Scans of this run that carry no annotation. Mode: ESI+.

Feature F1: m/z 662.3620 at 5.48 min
228.1005; 100 / 272.0886; 45 / 276.0873; 43 / 413.2633; 12 / 110.0709; 11 / 254.1034; 9 / 182.0960; 8 / 208.1009; 8 / 431.2827; 7 / 271.0897; 7 / 229.1005; 6 / 273.0905; 6 / 230.0788; 5 / 159.1182; 4 / 227.1015; 4 / 200.0715; 4 / 337.2495; 3 / 577.3339; 3 / 180.0701; 3 / 660.3896; 3 / 412.2849; 3 / 288.1544; 3.

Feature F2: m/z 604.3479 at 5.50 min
514.3159; 100 / 515.3161; 27 / 604.3425; 23 / 208.1033; 12 / 516.3213; 11 / 196.0576; 9 / 452.3161; 9 / 453.3129; 7 / 142.0505; 7 / 496.3103; 6 / 337.2542; 5 / 395.2601; 5 / 254.1028; 5 / 156.0803; 4 / 167.0371; 4 / 209.1014; 4 / 202.0669; 4 / 343.1961; 3 / 207.0980; 3 / 105.0699; 3 / 148.0593; 3 / 115.0879; 3.

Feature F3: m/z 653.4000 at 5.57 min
219.1370; 100 / 155.0832; 21 / 84.0791; 19 / 173.0933; 18 / 220.1416; 14 / 201.1225; 11 / 156.1032; 10 / 128.0711; 8 / 129.1073; 7 / 173.1325; 6 / 650.3984; 5 / 355.2668; 5 / 245.1157; 4 / 121.1009; 4 / 145.0994; 4 / 595.2755; 4 / 159.1156; 4 / 157.1049; 4 / 528.3555; 3 / 228.0948; 3 / 395.2578; 3 / 493.7823; 3.

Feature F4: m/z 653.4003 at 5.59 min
219.1369; 100 / 155.0822; 34 / 84.0795; 33 / 173.0929; 27 / 156.1023; 13 / 220.1418; 9 / 128.0734; 8 / 173.1327; 8 / 129.1016; 7 / 355.2613; 7 / 159.1187; 7 / 337.2542; 6 / 156.0833; 5 / 101.1075; 5 / 374.2779; 4 / 609.4034; 4 / 650.4042; 3 / 175.1164; 3 / 248.0921; 3 / 209.1352; 3 / 223.1549; 3 / 231.1019; 3.

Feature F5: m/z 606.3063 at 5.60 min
606.3067; 100 / 216.0324; 15 / 488.2780; 14 / 413.2686; 9 / 544.3615; 6 / 604.3417; 4 / 489.2817; 3 / 545.3676; 3 / 414.2665; 2 / 514.3118; 2 / 562.2556; 1 / 337.2626; 1 / 560.2682; 1 / 428.2436; 1 / 432.2934; 1 / 159.1180; 1 / 509.3513; 1 / 447.2485; 1 / 157.0822; 1 / 544.3190; 1 / 448.2576; 1 / 604.6877; 1.

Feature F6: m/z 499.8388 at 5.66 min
201.0889; 100 / 337.2554; 21 / 355.2659; 14 / 155.0834; 13 / 372.2930; 13 / 183.0794; 12 / 202.0927; 11 / 319.2457; 10 / 159.1183; 9 / 354.2823; 7 / 161.1327; 7 / 373.2934; 7 / 338.2588; 6 / 127.0514; 6 / 177.1301; 6 / 356.2688; 5 / 175.1139; 4 / 119.0852; 4 / 135.1166; 4 / 173.1361; 4 / 175.1489; 4 / 155.0457; 3.

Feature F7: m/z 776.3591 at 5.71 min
776.3639; 100 / 228.0998; 36 / 272.0929; 22 / 182.0934; 22 / 600.3699; 19 / 250.0236; 17 / 158.1212; 13 / 528.3488; 12 / 774.4489; 11 / 513.3397; 11 / 529.3467; 11 / 104.0508; 10 / 583.3635; 10 / 319.2422; 9 / 598.3104; 9 / 177.9992; 8 / 628.2829; 8 / 268.0925; 8 / 185.1357; 8 / 337.2499; 8 / 152.0722; 7 / 607.8059; 7.

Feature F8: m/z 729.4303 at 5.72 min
342.1207; 100 / 296.1158; 96 / 224.0950; 30 / 337.2557; 18 / 182.0837; 16 / 696.3743; 10 / 343.1238; 10 / 270.1021; 9 / 297.1203; 9 / 319.2432; 7 / 355.2693; 6 / 252.1301; 6 / 338.2661; 5 / 678.3571; 5 / 298.1252; 5 / 185.1345; 4 / 697.3806; 4 / 136.0770; 4 / 159.1208; 4 / 253.0750; 4 / 536.3336; 3 / 181.0512; 3.

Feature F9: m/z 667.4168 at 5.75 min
142.0872; 100 / 231.1014; 14 / 143.0883; 12 / 259.1299; 8 / 601.9472; 6 / 113.0745; 5 / 574.3234; 4 / 98.0971; 3 / 120.0778; 3 / 197.1333; 3 / 385.3032; 3 / 355.2627; 3 / 86.0916; 3 / 279.1790; 3 / 592.9409; 3 / 215.1621; 3 / 205.1191; 2 / 510.3217; 2 / 209.1277; 2 / 105.0700; 2 / 302.2709; 2 / 375.1829; 2.

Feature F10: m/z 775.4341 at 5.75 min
228.1014; 100 / 182.0942; 43 / 600.3635; 36 / 104.0522; 30 / 775.4443; 18 / 601.3613; 17 / 337.2534; 16 / 599.3585; 16 / 229.0993; 13 / 385.1440; 13 / 230.1105; 9 / 355.2651; 9 / 338.2571; 9 / 270.1018; 8 / 582.3544; 7 / 159.1176; 7 / 132.1029; 7 / 740.4072; 7 / 148.1254; 7 / 152.0697; 6 / 486.3508; 6 / 309.2714; 5.

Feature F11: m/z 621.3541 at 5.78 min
188.0725; 100 / 540.0074; 88 / 205.0998; 42 / 477.9930; 35 / 558.0184; 33 / 159.0930; 30 / 393.9705; 23 / 475.9963; 22 / 455.9924; 17 / 415.9756; 16 / 189.0758; 15 / 413.9842; 14 / 146.0615; 14 / 351.9621; 11 / 541.0106; 10 / 289.9467; 9 / 457.9829; 9 / 331.9601; 9 / 329.9583; 8 / 206.1010; 8 / 352.9500; 7 / 618.3262; 7.

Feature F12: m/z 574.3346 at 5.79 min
184.0598; 100 / 413.2689; 60 / 574.3306; 29 / 414.2742; 22 / 431.2879; 11 / 185.0614; 10 / 186.0638; 8 / 484.3012; 8 / 173.0943; 7 / 459.3028; 7 / 485.3171; 6 / 234.0740; 6 / 160.1211; 5 / 159.1171; 5 / 159.0987; 5 / 350.9908; 5 / 80.9452; 5 / 95.0901; 4 / 412.2816; 4 / 338.2768; 4 / 131.0858; 4 / 165.0548; 4.

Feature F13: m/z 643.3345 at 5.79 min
643.3319; 100 / 227.0782; 10 / 228.0994; 8 / 165.0576; 6 / 582.3439; 4 / 319.2508; 4 / 153.0668; 4 / 210.0561; 3 / 136.0759; 3 / 355.2779; 3 / 580.3251; 3 / 608.3297; 3 / 209.0862; 2 / 306.0545; 2 / 216.9415; 2 / 220.1361; 2 / 305.2267; 2 / 95.0797; 2 / 182.0804; 2 / 456.2931; 2 / 121.1044; 2 / 256.0924; 2.

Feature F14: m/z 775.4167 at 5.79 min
104.0531; 100 / 228.1003; 87 / 337.2586; 37 / 224.0934; 26 / 86.0946; 24 / 182.0949; 23 / 132.1044; 22 / 600.3569; 21 / 385.1460; 19 / 486.2999; 14 / 188.0700; 13 / 355.2628; 12 / 338.2742; 12 / 597.3199; 12 / 665.3496; 12 / 175.1509; 11 / 241.1577; 11 / 126.9388; 11 / 319.2491; 11 / 161.1374; 10 / 599.3531; 10 / 227.1798; 10.

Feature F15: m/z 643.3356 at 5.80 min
643.3343; 100 / 182.0886; 17 / 227.0822; 14 / 136.0782; 11 / 210.0577; 11 / 189.0777; 4 / 163.1488; 4 / 182.0591; 4 / 219.1398; 4 / 599.3373; 4 / 457.2599; 4 / 540.2092; 3 / 355.2599; 3 / 161.1426; 3 / 624.3446; 3 / 175.1488; 3 / 437.2608; 3 / 135.0431; 2 / 120.0043; 2 / 386.0900; 2 / 214.8586; 2 / 170.8579; 2.

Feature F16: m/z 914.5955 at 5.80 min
488.3032; 100 / 470.2940; 66 / 355.2642; 60 / 134.0457; 52 / 506.3151; 25 / 487.3632; 22 / 489.3012; 22 / 505.3664; 19 / 373.2796; 18 / 337.2574; 13 / 319.2486; 12 / 146.1074; 11 / 666.3185; 11 / 843.5550; 10 / 631.3698; 10 / 859.6147; 10 / 860.5660; 9 / 842.6277; 9 / 159.1194; 9 / 135.0069; 9 / 877.6246; 9 / 136.0762; 8.

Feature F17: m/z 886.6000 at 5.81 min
460.3099; 100 / 106.0511; 40 / 442.3022; 39 / 478.3143; 30 / 461.3121; 30 / 337.2513; 28 / 319.2429; 22 / 355.2639; 16 / 462.3060; 14 / 631.3628; 13 / 424.2894; 13 / 133.1008; 12 / 148.0498; 12 / 480.3279; 12 / 215.1815; 11 / 232.0639; 11 / 187.0107; 11 / 107.0491; 11 / 547.3862; 11 / 95.0455; 10 / 443.3086; 10 / 332.1865; 10.

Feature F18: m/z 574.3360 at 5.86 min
484.3039; 100 / 485.3070; 37 / 571.3433; 23 / 574.3340; 20 / 413.2662; 18 / 572.3502; 9 / 184.0592; 8 / 414.2654; 6 / 486.3116; 5 / 140.0693; 4 / 180.1024; 3 / 396.2619; 3 / 431.2850; 3 / 142.0869; 2 / 395.2601; 2 / 509.3373; 2.

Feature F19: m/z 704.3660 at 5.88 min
268.0844; 100 / 313.1392; 87 / 314.1432; 32 / 224.0580; 24 / 267.1340; 23 / 152.0729; 19 / 355.2676; 18 / 178.0518; 17 / 337.2576; 14 / 314.0926; 14 / 269.0845; 13 / 195.1136; 13 / 240.0547; 13 / 613.3745; 11 / 196.0597; 11 / 196.0962; 10 / 224.0980; 10 / 268.0453; 7 / 180.1032; 7 / 412.2801; 7 / 356.2732; 7 / 296.0805; 7.

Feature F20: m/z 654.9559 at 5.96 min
445.2948; 100 / 653.4326; 30 / 446.2995; 27 / 442.2966; 14 / 369.2810; 12 / 387.2911; 12 / 337.2561; 11 / 460.3064; 10 / 433.2823; 7 / 370.2849; 6 / 447.2996; 5 / 355.2693; 5 / 443.3047; 4 / 461.3152; 4 / 463.3102; 4 / 159.1184; 4 / 654.9489; 3 / 433.7815; 3 / 161.1352; 3 / 405.2971; 2 / 424.2843; 2 / 338.2571; 2.

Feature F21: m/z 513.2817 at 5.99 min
445.2956; 100 / 446.2950; 11 / 157.0640; 8 / 131.0849; 5 / 149.1323; 5 / 427.2813; 5 / 445.2303; 5 / 454.2960; 5 / 353.1851; 4 / 447.2842; 4 / 95.0858; 4 / 104.0496; 4 / 195.1005; 4 / 85.0608; 4 / 107.0501; 4 / 281.1427; 4 / 433.0634; 4 / 476.2739; 4 / 490.3289; 4 / 149.0659; 4 / 237.1603; 4 / 238.1390; 4.

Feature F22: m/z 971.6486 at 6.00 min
537.3911; 100 / 548.3378; 32 / 519.3816; 24 / 538.3932; 24 / 501.3686; 22 / 549.3387; 12 / 520.3852; 11 / 502.3696; 8 / 527.3510; 8 / 445.2930; 7 / 539.4072; 6 / 472.3421; 5 / 355.2668; 4 / 546.3575; 4 / 521.3793; 4 / 84.0808; 3 / 563.3715; 3 / 147.1119; 3 / 552.3341; 3 / 509.3368; 3 / 573.2057; 3 / 129.1012; 3.

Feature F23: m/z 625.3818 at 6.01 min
622.0291; 100 / 623.0332; 35 / 540.0064; 14 / 558.0137; 6 / 477.9926; 5 / 393.9713; 5 / 475.9900; 5 / 455.9893; 5 / 331.9568; 5 / 188.0734; 4 / 355.2693; 3 / 413.9750; 3 / 351.9710; 3 / 205.0997; 2 / 415.9777; 2 / 559.0240; 2.

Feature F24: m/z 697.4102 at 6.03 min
150.0591; 100 / 337.2595; 46 / 504.3157; 33 / 118.0855; 30 / 486.3061; 26 / 133.0343; 22 / 86.0948; 21 / 119.0887; 18 / 456.3116; 18 / 355.2619; 17 / 277.1539; 16 / 445.2894; 15 / 132.1053; 15 / 104.0511; 15 / 338.2572; 14 / 296.0866; 14 / 356.2620; 12 / 486.3689; 12 / 198.1423; 12 / 481.3221; 12 / 263.1953; 11 / 282.8780; 11.

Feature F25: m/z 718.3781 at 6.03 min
282.0992; 100 / 178.0528; 48 / 206.0814; 22 / 250.0730; 21 / 198.0713; 17 / 337.2609; 15 / 445.3045; 14 / 544.3074; 12 / 283.1012; 12 / 293.1378; 11 / 319.2401; 11 / 226.9520; 11 / 512.3388; 10 / 328.1043; 8 / 470.2885; 8 / 136.0746; 8 / 236.0579; 8 / 192.0598; 8 / 134.0456; 7 / 224.0957; 7 / 295.1191; 7 / 199.1554; 6.

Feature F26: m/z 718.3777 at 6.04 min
282.0984; 100 / 250.0723; 44 / 178.0534; 36 / 206.0853; 35 / 283.1021; 19 / 224.0918; 18 / 192.0672; 17 / 337.2620; 15 / 544.3043; 12 / 226.9520; 12 / 179.0543; 11 / 445.2928; 9 / 355.2753; 8 / 177.1292; 7 / 501.3768; 7 / 188.0686; 7 / 159.1253; 6 / 489.3601; 6 / 199.1548; 6 / 231.1135; 6 / 295.1104; 6 / 446.3123; 6.

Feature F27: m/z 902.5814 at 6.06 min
476.2805; 100 / 355.2653; 68 / 337.2565; 55 / 458.2775; 50 / 494.2957; 46 / 474.3232; 30 / 477.2843; 28 / 830.5300; 26 / 831.5372; 20 / 445.2926; 17 / 492.3408; 16 / 848.5403; 16 / 478.3115; 14 / 159.1211; 14 / 338.2554; 13 / 849.5706; 13 / 448.3005; 13 / 812.5135; 13 / 432.2749; 13 / 76.0194; 12 / 832.5339; 12 / 446.3050; 12.

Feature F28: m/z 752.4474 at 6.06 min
86.0954; 100 / 486.3620; 51 / 132.1017; 42 / 188.0703; 38 / 337.2520; 38 / 453.2664; 32 / 440.3569; 25 / 161.1339; 22 / 367.1894; 22 / 487.3604; 22 / 445.2948; 20 / 468.3480; 20 / 469.3477; 17 / 441.3570; 16 / 205.0960; 14 / 263.2051; 14 / 159.1245; 12 / 158.9653; 12 / 209.1299; 11 / 229.1145; 11 / 695.4592; 11 / 299.1073; 10.

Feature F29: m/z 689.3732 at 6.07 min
299.1017; 100 / 300.1062; 24 / 689.3754; 21 / 512.3360; 12 / 413.2698; 12 / 687.4161; 11 / 513.3398; 8 / 526.3688; 8 / 210.0550; 8 / 228.0996; 8 / 599.3354; 6 / 253.0964; 5 / 527.3522; 4 / 110.0741; 4 / 200.0660; 4 / 571.3506; 3 / 159.1181; 3 / 231.1172; 3 / 301.1061; 3 / 600.3384; 2 / 414.2708; 2 / 514.3463; 2.

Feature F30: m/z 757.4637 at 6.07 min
86.0955; 100 / 337.2540; 37 / 440.3524; 31 / 367.1904; 27 / 468.3494; 27 / 469.3560; 16 / 321.1795; 13 / 704.4353; 13 / 445.2940; 13 / 338.2560; 12 / 703.4301; 12 / 722.4406; 11 / 355.2697; 10 / 208.1001; 10 / 321.1488; 10 / 320.2450; 8 / 175.1130; 8 / 339.2599; 8 / 676.4445; 8 / 422.3423; 8 / 173.1327; 8 / 189.1292; 7.

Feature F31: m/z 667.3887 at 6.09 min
231.1158; 100 / 232.1185; 15 / 548.3356; 14 / 118.0873; 10 / 259.1097; 9 / 185.0729; 8 / 337.2576; 8 / 159.0912; 7 / 277.1245; 6 / 188.0731; 6 / 130.0662; 5 / 231.0768; 4 / 355.2644; 4 / 319.2469; 4 / 203.0867; 4 / 309.2602; 3 / 549.3458; 3 / 132.1024; 3.

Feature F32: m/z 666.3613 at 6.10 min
666.3602; 100 / 231.1159; 15 / 548.3359; 14 / 549.3369; 3 / 232.1166; 2 / 118.0864; 2 / 185.0734; 1 / 337.2537; 1 / 259.1100; 1 / 648.3453; 1 / 355.2689; 1 / 159.0950; 1 / 231.0813; 1 / 188.0690; 1 / 472.3469; 1 / 550.3347; 1 / 309.2610; 1 / 277.1198; 1.

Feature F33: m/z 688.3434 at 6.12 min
688.3414; 100 / 642.2955; 43 / 299.1046; 31 / 643.3029; 21 / 182.0931; 12 / 136.0501; 10 / 512.3253; 8 / 300.1107; 6 / 526.3455; 6 / 181.0795; 6 / 453.2586; 6 / 415.3541; 6 / 173.1383; 6 / 252.1854; 6 / 217.1266; 5 / 481.3466; 5 / 291.0784; 5 / 345.0876; 5 / 413.2724; 5 / 177.1316; 5 / 224.0748; 4 / 239.1841; 4.

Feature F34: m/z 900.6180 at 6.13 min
474.3244; 100 / 456.3134; 81 / 120.0660; 40 / 476.2872; 33 / 475.3267; 32 / 492.3328; 32 / 337.2562; 31 / 355.2641; 23 / 457.3156; 21 / 828.5762; 20 / 458.2746; 18 / 494.2971; 16 / 846.5842; 16 / 122.0268; 14 / 810.5616; 11 / 338.2578; 11 / 829.5756; 9 / 848.5439; 8 / 428.3165; 8 / 319.2462; 7 / 438.2989; 7 / 477.2884; 7.

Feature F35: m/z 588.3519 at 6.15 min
413.2704; 100 / 588.3486; 99 / 198.0765; 54 / 154.0852; 52 / 414.2742; 26 / 431.2784; 23 / 199.0781; 10 / 475.2665; 8 / 188.0796; 7 / 172.1007; 6 / 432.2802; 6 / 147.1147; 5 / 319.2450; 5 / 416.8505; 5 / 198.1459; 4 / 118.0723; 4 / 387.2184; 4 / 134.0258; 4 / 185.1195; 4 / 138.0735; 4 / 129.1047; 4 / 155.0825; 4.

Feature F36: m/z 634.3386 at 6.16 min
244.0653; 100 / 634.3427; 53 / 413.2695; 37 / 245.0639; 13 / 414.2715; 12 / 544.3065; 11 / 431.2768; 11 / 155.0126; 9 / 198.0551; 7 / 632.3933; 5 / 246.0642; 4 / 226.0562; 4 / 415.2780; 3 / 516.3019; 3 / 337.2599; 3 / 127.0162; 3 / 109.1045; 3 / 104.0507; 3 / 161.1404; 3 / 560.3268; 3 / 456.3339; 3 / 146.0624; 3.

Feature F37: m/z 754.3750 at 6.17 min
754.3767; 100 / 205.1008; 9 / 636.3508; 8 / 188.0741; 6 / 637.3524; 4 / 364.1050; 4 / 559.3462; 2 / 337.2582; 1 / 159.0944; 1 / 206.0975; 1 / 189.0751; 1 / 736.3770; 1 / 355.2585; 1 / 319.2384; 1 / 365.1100; 1 / 548.3253; 1 / 175.1514; 1 / 201.0884; 1 / 710.3927; 1 / 560.3536; 1 / 176.0741; 1 / 135.1198; 1.

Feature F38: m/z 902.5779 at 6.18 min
476.2850; 100 / 337.2550; 45 / 494.2954; 45 / 458.2729; 43 / 122.0273; 43 / 355.2661; 30 / 477.2877; 25 / 830.5371; 25 / 456.3132; 17 / 848.5512; 15 / 474.3192; 15 / 76.0191; 14 / 459.2768; 13 / 849.5452; 12 / 495.3008; 12 / 338.2574; 11 / 831.5429; 11 / 478.2906; 9 / 492.3369; 9 / 319.2444; 8 / 448.2886; 8 / 828.5789; 7.

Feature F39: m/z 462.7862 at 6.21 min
431.2771; 100 / 413.2658; 94 / 337.2574; 78 / 395.2579; 73 / 122.0276; 61 / 458.2721; 46 / 159.1197; 45 / 432.2801; 42 / 355.2632; 41 / 435.7686; 36 / 213.1604; 34 / 161.1327; 34 / 309.2572; 29 / 204.0695; 29 / 173.1366; 27 / 133.1011; 25 / 338.2567; 24 / 319.2495; 23 / 414.2648; 22 / 121.1046; 21 / 211.1470; 20 / 201.1662; 17.

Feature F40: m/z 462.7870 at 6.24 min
413.2689; 100 / 337.2536; 90 / 355.2668; 69 / 431.2773; 60 / 319.2448; 37 / 159.1166; 37 / 122.0270; 35 / 395.2607; 28 / 76.0177; 26 / 133.1003; 24 / 147.1178; 23 / 338.2611; 23 / 199.1496; 22 / 458.2653; 22 / 432.2828; 21 / 320.2545; 20 / 460.3085; 20 / 227.1469; 19 / 175.1534; 18 / 255.1781; 17 / 356.2755; 16 / 191.1468; 15.

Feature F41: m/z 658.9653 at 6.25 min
483.3224; 100 / 372.2929; 75 / 337.2570; 49 / 355.2650; 44 / 465.3136; 41 / 484.3271; 40 / 466.3144; 24 / 233.1621; 24 / 501.3289; 21 / 319.2457; 21 / 373.2901; 20 / 418.8037; 19 / 338.2600; 19 / 354.2819; 18 / 419.3036; 16 / 409.7973; 13 / 242.1731; 13 / 159.1178; 10 / 485.3335; 10 / 356.2674; 9 / 309.2631; 9 / 453.3162; 8.

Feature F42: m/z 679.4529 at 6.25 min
132.1026; 100 / 459.3078; 41 / 337.2542; 24 / 86.0942; 22 / 431.2865; 22 / 355.2739; 21 / 486.3541; 21 / 487.3561; 20 / 534.3121; 19 / 319.2457; 17 / 339.2557; 17 / 288.0557; 16 / 338.2593; 16 / 161.1376; 14 / 369.2911; 14 / 465.2805; 14 / 182.0932; 13 / 214.1669; 13 / 133.1083; 13 / 215.1410; 12 / 228.0981; 11 / 356.2679; 11.

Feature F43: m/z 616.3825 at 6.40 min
526.3514; 100 / 527.3551; 33 / 226.1072; 28 / 413.2703; 14 / 616.3791; 13 / 412.2825; 7 / 414.2744; 5 / 528.3603; 4 / 431.2842; 3 / 540.0098; 2 / 227.1087; 2.

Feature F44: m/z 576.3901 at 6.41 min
158.1195; 100 / 102.0556; 16 / 337.2567; 12 / 159.1208; 12 / 130.0869; 8 / 355.2656; 8 / 95.0851; 5 / 338.2569; 5 / 86.0939; 5 / 120.0797; 5 / 131.0899; 4 / 186.1155; 4 / 145.1029; 4 / 319.2445; 4 / 109.1006; 4 / 147.1208; 4 / 173.1344; 3 / 199.1509; 3 / 85.0621; 3 / 211.1513; 3 / 175.1511; 3 / 157.1019; 3.

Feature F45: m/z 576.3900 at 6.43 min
158.1189; 100 / 102.0537; 18 / 355.2680; 16 / 159.1218; 13 / 337.2538; 11 / 166.0867; 11 / 120.0806; 7 / 95.0839; 7 / 105.0686; 5 / 161.1328; 5 / 319.2439; 4 / 130.0864; 4 / 86.0964; 4 / 338.2574; 4 / 309.2624; 4 / 107.0842; 4 / 185.1339; 4 / 325.2520; 4 / 241.1572; 3 / 267.2108; 3 / 165.0559; 3 / 239.1826; 3.

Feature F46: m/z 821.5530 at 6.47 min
821.5527; 100 / 355.2664; 5 / 736.3787; 4 / 431.2793; 3 / 338.2605; 3 / 737.3615; 2 / 357.2749; 2 / 84.0803; 2 / 205.0918; 2 / 269.1387; 2 / 214.0562; 2 / 356.2741; 2 / 75.0403; 2 / 179.1013; 2 / 205.1213; 2 / 218.9261; 2 / 402.1786; 2 / 464.7406; 2 / 130.0617; 1 / 758.0059; 1 / 573.3821; 1 / 776.9771; 1.

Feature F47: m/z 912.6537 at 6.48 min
486.3602; 100 / 132.1029; 65 / 487.3632; 34 / 468.3479; 33 / 504.3748; 24 / 355.2656; 20 / 86.0952; 18 / 469.3504; 14 / 337.2541; 11 / 505.3718; 11 / 488.3634; 7 / 440.3489; 7 / 161.1364; 5 / 859.6149; 5 / 841.6263; 4 / 339.2747; 4 / 159.1174; 4 / 456.3466; 4 / 175.1525; 4 / 227.1815; 4 / 145.1009; 4 / 209.1339; 3.

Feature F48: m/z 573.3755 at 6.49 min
573.3748; 100 / 80.9463; 8 / 182.0823; 6 / 112.0754; 5 / 159.1184; 5 / 305.2018; 5 / 133.0987; 5 / 227.1449; 5 / 294.1899; 4 / 104.1065; 4 / 165.0590; 4 / 163.1139; 4 / 502.3448; 4 / 157.1018; 4 / 394.2087; 4 / 425.2870; 4 / 481.1566; 4 / 486.4067; 4 / 114.0554; 4 / 171.1173; 4 / 570.4302; 4 / 137.0753; 4.

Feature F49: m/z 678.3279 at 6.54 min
588.2972; 100 / 589.3027; 31 / 678.3278; 19 / 590.2912; 7 / 216.0331; 6 / 470.2726; 6 / 441.3090; 5 / 355.2650; 4 / 676.3361; 4 / 200.9547; 4 / 587.3283; 4 / 202.0870; 3 / 219.1139; 3 / 429.2486; 3 / 160.0792; 3 / 586.3094; 3 / 591.2777; 2 / 483.3442; 2 / 226.9556; 2 / 591.3232; 2 / 395.2539; 2 / 209.0860; 2.

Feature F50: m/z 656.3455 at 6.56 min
148.0449; 100 / 337.2538; 31 / 120.0796; 16 / 355.2657; 12 / 319.2394; 11 / 166.0866; 10 / 194.0522; 10 / 309.2614; 9 / 176.0405; 9 / 149.0458; 8 / 159.1232; 8 / 177.1259; 7 / 76.0192; 7 / 161.1336; 7 / 338.2564; 7 / 213.1625; 6 / 173.1332; 5 / 104.0534; 5 / 320.2479; 5 / 150.0432; 5 / 209.1323; 5 / 175.1170; 5.

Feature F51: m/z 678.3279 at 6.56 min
588.2935; 100 / 589.3028; 43 / 202.0878; 26 / 470.2707; 24 / 586.3203; 14 / 219.1132; 11 / 159.0942; 10 / 216.0320; 9 / 590.2916; 9 / 201.1671; 7 / 305.2328; 7 / 591.3806; 7 / 120.0792; 7 / 345.2035; 7 / 395.2774; 6 / 217.1262; 6 / 174.0995; 5 / 359.2998; 5 / 429.2478; 5 / 338.2625; 5 / 472.2740; 5 / 300.1215; 5.

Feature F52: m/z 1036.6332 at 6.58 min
337.2537; 100 / 564.3311; 98 / 592.3268; 48 / 355.2654; 32 / 210.0757; 29 / 578.3120; 26 / 610.3363; 23 / 242.0728; 22 / 319.2445; 22 / 546.3199; 20 / 1033.7051; 20 / 560.2986; 18 / 547.3196; 17 / 593.3301; 15 / 338.2585; 15 / 373.2781; 12 / 566.3285; 12 / 561.3004; 12 / 565.3406; 12 / 984.5865; 12 / 582.3469; 10 / 946.5687; 10.

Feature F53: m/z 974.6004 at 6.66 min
476.2838; 100 / 458.2740; 84 / 337.2560; 43 / 830.5370; 30 / 122.0269; 27 / 459.2767; 23 / 477.2884; 23 / 355.2659; 21 / 494.2944; 19 / 831.5392; 17 / 338.2571; 12 / 848.5451; 11 / 319.2455; 10 / 430.2781; 10 / 478.2876; 8 / 812.5290; 8 / 76.0191; 7 / 460.2778; 6 / 495.2986; 6 / 373.2747; 6 / 813.5317; 5 / 849.5530; 5.

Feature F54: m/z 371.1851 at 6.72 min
259.0614; 100 / 371.1841; 61 / 121.1014; 21 / 299.0632; 18 / 260.0610; 17 / 83.0828; 16 / 368.4247; 14 / 267.0001; 12 / 268.9778; 12 / 286.0141; 11 / 369.4373; 8 / 271.1773; 7 / 285.0089; 7 / 300.0637; 7 / 186.1379; 7 / 191.2298; 7 / 275.1986; 7 / 95.0848; 6 / 336.3199; 6 / 338.2490; 6 / 180.9672; 6 / 223.0976; 6.

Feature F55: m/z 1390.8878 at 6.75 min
1390.8843; 100 / 896.6174; 3 / 1369.9089; 3 / 1388.9354; 2 / 888.5779; 2 / 355.2689; 2 / 716.8530; 2 / 932.0525; 1 / 517.3138; 1 / 97.0629; 1 / 849.5645; 1 / 900.6618; 1 / 1274.4116; 1 / 1333.8528; 1 / 1342.7939; 1 / 1227.3162; 1 / 625.5612; 1 / 714.4009; 1 / 870.4530; 1 / 1371.9568; 1 / 337.2603; 1 / 1185.5720; 1.

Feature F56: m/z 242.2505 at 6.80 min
242.2517; 100 / 102.0919; 27 / 88.0748; 20 / 175.8268; 7 / 180.1396; 7 / 81.0673; 6 / 105.0675; 6 / 164.1545; 6 / 123.1141; 5 / 194.1939; 5 / 227.1686; 5 / 136.0909; 5 / 174.1222; 4 / 151.1183; 4 / 186.1828; 4.

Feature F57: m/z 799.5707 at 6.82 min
355.2661; 100 / 373.2761; 45 / 356.2694; 28 / 337.2565; 26 / 374.2794; 13 / 391.2863; 12 / 159.1184; 7 / 338.2585; 6 / 319.2442; 6 / 147.1185; 4 / 392.2895; 4 / 357.2713; 4 / 727.5308; 4 / 763.5490; 4 / 161.1341; 3 / 145.1027; 3 / 343.2661; 3 / 199.1509; 3 / 173.1351; 3 / 745.5347; 3 / 213.1675; 2 / 207.1411; 2.

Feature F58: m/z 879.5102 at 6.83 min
843.5345; 100 / 844.5386; 51 / 821.5474; 29 / 822.5619; 19 / 877.4551; 18 / 845.5259; 9 / 845.4460; 6 / 487.1852; 5 / 333.1385; 4 / 845.1569; 4 / 174.1698; 4 / 339.2534; 4 / 379.1729; 4 / 838.6335; 4 / 80.9464; 4 / 90.0543; 4 / 181.1223; 4 / 398.2679; 4 / 355.2688; 4 / 197.0805; 3 / 293.2176; 3 / 403.3337; 3.

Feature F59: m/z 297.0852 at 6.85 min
283.0320; 100 / 265.0238; 56 / 266.9969; 45 / 281.0526; 41 / 284.0345; 18 / 179.1089; 14 / 223.0970; 9 / 184.8869; 9 / 250.1492; 9 / 180.8645; 9 / 135.1161; 9 / 225.0398; 9 / 268.9949; 9 / 180.2302; 8 / 200.1946; 8 / 202.9007; 8 / 180.0757; 7 / 109.0985; 7 / 179.0667; 7 / 295.1848; 7 / 76.0243; 7 / 126.0918; 7.

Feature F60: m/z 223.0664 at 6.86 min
207.0343; 100 / 208.0380; 83 / 209.0153; 78 / 83.9262; 30 / 137.9650; 28 / 174.1309; 23 / 80.9489; 20 / 163.1493; 20 / 96.9363; 20 / 221.1586; 18 / 146.8911; 17 / 211.0108; 17 / 192.0026; 17 / 216.9992; 16 / 102.9440; 15 / 190.9986; 15 / 194.1267; 15.

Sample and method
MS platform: maXis
Material: synthetic conjugated bile acid mixture (bile acids CA, CDCA, DCA, HDCA, UDCA, muricholic acids with amino acids)
Method: maXis Q-ToF LC-MS/MS
Run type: standard
Dataset: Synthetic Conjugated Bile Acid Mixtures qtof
